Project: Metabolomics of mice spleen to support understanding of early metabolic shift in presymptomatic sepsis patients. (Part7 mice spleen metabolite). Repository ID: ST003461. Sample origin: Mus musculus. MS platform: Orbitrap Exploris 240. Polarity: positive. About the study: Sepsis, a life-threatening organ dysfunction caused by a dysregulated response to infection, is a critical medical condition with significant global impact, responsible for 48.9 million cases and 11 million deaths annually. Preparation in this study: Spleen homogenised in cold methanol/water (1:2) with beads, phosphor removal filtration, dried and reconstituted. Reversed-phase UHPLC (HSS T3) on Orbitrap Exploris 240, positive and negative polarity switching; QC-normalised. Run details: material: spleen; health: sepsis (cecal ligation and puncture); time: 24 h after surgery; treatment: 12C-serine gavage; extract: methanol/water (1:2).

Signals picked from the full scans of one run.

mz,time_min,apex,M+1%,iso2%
746.562,11.72,2.5e5,40,-
371.316,11.74,1.2e6,-,-
702.536,11.74,4.2e5,-,-
393.298,11.74,2.5e5,-,-
427.378,11.74,2.3e5,-,-
554.176,11.76,6.5e5,45,36
371.101,11.76,3.5e5,-,-
659.513,11.79,2.2e5,-,-
614.484,11.82,6.9e5,39,-
369.384,11.83,2.7e5,23,-
430.389,11.84,7.6e5,26,-
570.458,11.87,7.3e5,32,-
440.410,11.91,8.3e5,33,-
526.431,11.91,7.9e5,35,-
686.505,11.91,1.9e5,38,-
377.229,11.92,2.3e5,-,-
270.279,11.93,2.0e5,-,-
482.405,11.95,7.3e5,31,-
642.479,11.97,2.6e5,39,-
438.379,11.99,6.0e5,-,-
300.290,12.00,3.9e5,-,-
388.394,12.01,2.6e5,27,-
533.280,12.02,1.9e5,32,-
598.453,12.04,2.9e5,37,-
554.429,12.11,2.7e5,34,-
510.400,12.15,3.0e5,-,-
278.245,12.19,8.7e5,18,-
658.510,12.19,2.3e5,29,-
466.374,12.22,1.9e5,34,-
614.484,12.24,2.4e5,33,-
570.458,12.27,2.6e5,41,-
297.279,12.27,1.7e5,-,-
642.479,12.33,1.9e5,39,-
526.431,12.34,2.9e5,30,-
479.371,12.37,3.4e5,31,-
482.405,12.38,3.0e5,30,-
598.452,12.38,2.6e5,32,-
385.379,12.40,1.9e5,-,-
331.284,12.41,5.9e5,18,-
313.274,12.41,5.0e5,18,-
438.379,12.41,2.7e5,-,-
439.379,12.41,2.3e5,-,-
353.266,12.42,1.4e6,19,-
289.274,12.44,3.1e5,-,-
427.303,12.45,2.4e5,-,-
394.353,12.46,2.1e5,-,-
554.429,12.46,2.0e5,47,-
350.326,12.47,2.0e5,-,-
333.300,12.48,2.3e5,-,-
348.275,12.49,3.8e5,17,-
510.400,12.52,1.9e5,31,-
672.525,12.66,2.4e5,32,-
628.499,12.72,3.2e5,48,-
584.473,12.75,4.2e5,30,-
485.811,12.78,1.4e6,-,-
503.822,12.78,6.9e5,-,-
470.812,12.78,4.8e5,-,-
471.796,12.78,3.8e5,-,-
507.794,12.78,3.3e5,-,-
294.920,12.78,3.2e5,-,-
521.772,12.78,2.8e5,-,-
540.447,12.82,4.6e5,32,-
496.421,12.89,3.9e5,33,-
282.279,12.92,1.1e6,19,-
452.394,12.92,3.6e5,30,-
304.261,12.93,2.5e5,-,-
408.368,12.96,1.7e5,-,-
362.327,13.01,8.1e5,22,-
691.529,13.01,1.8e5,-,-
239.237,13.03,7.5e5,18,-
374.307,13.03,7.0e5,19,-
388.323,13.03,3.3e5,-,-
379.262,13.03,3.0e5,-,-
357.280,13.03,2.4e5,-,-
257.248,13.03,1.8e5,-,-
393.278,13.03,1.8e5,42,-
431.209,13.03,1.7e5,-,-
584.473,13.04,2.3e5,31,-
270.279,13.05,1.7e5,-,-
672.525,13.15,1.7e5,35,-
496.421,13.17,2.8e5,22,-
628.499,13.23,2.2e5,38,-
584.473,13.29,2.8e5,29,-
540.447,13.34,2.8e5,-,-
496.421,13.39,2.9e5,31,-
427.391,13.55,1.9e5,-,-
485.811,13.61,7.5e5,-,-
503.822,13.61,3.4e5,-,-
507.794,13.61,2.3e5,-,-
470.812,13.61,2.1e5,-,-
471.795,13.61,1.7e5,-,-
366.373,13.78,2.5e5,29,-
628.499,13.78,2.0e5,34,-
584.473,13.85,2.3e5,38,-
540.447,13.89,2.8e5,-,-
87.084,13.89,1.8e5,-,-
496.421,13.99,2.7e5,-,-
452.395,14.03,3.1e5,26,-
655.262,14.05,1.8e5,-,-
303.289,14.07,3.0e5,-,-
670.233,14.07,2.5e5,-,-
654.259,14.08,5.7e5,-,-
649.303,14.09,3.4e5,29,-
408.368,14.11,2.5e5,-,-
632.277,14.12,2.5e5,-,-
364.342,14.12,1.8e5,-,-
297.279,14.14,1.9e5,-,-
548.452,14.28,1.7e5,36,-
356.279,14.48,1.7e5,-,-
412.379,14.84,2.7e5,34,-
628.195,14.94,4.3e5,54,-
